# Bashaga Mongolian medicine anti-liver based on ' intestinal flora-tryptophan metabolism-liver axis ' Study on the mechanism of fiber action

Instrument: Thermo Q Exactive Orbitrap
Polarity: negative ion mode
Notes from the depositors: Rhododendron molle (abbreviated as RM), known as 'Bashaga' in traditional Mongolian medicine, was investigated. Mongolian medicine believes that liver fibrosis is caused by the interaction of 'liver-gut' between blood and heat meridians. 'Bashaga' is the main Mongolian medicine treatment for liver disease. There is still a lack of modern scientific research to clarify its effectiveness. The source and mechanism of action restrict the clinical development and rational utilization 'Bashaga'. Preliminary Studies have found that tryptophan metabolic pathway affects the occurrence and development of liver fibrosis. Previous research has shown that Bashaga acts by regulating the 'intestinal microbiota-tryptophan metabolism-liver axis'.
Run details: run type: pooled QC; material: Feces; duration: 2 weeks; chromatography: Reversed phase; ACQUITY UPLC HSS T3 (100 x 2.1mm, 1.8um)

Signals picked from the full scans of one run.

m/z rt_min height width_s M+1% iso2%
230.9858 12.58 4.1e4 23 - -
654.7890 12.62 1.7e5 34 - -
249.9195 12.62 1.6e5 43 - -
150.8884 12.62 1.1e5 9 - -
529.0757 12.62 9.6e4 6 - -
527.3047 12.62 4.5e4 19 - -
467.4103 12.62 4.1e4 13 - -
237.8387 12.62 3.4e4 15 - -
200.9540 12.69 6.7e4 15 - -
235.8195 12.72 4.0e5 15 - -
484.8337 12.72 3.8e5 34 - -
218.8243 12.72 2.0e5 28 - -
232.8250 12.72 1.7e5 17 - -
163.9110 12.72 1.4e5 34 - -
739.7661 12.72 1.3e5 36 - -
237.8168 12.72 1.3e5 21 - -
652.7458 12.72 7.8e4 26 - -
909.7203 12.72 6.3e4 13 - -
523.1825 12.72 5.2e4 11 - -
399.8560 12.76 3.3e5 30 - -
200.8854 12.76 2.0e5 24 - -
423.2573 12.76 9.4e4 19 - -
726.1020 12.76 8.8e4 6 - -
598.9166 12.76 7.4e4 11 - -
173.9253 12.76 5.9e4 19 - -
215.8454 12.76 5.7e4 11 - -
603.4951 12.79 8.8e4 6 - -
254.7938 12.83 5.1e4 9 - -
183.8552 12.83 3.3e4 6 - -
228.8533 12.87 6.0e4 26 - -
523.2730 12.87 4.9e4 6 - -
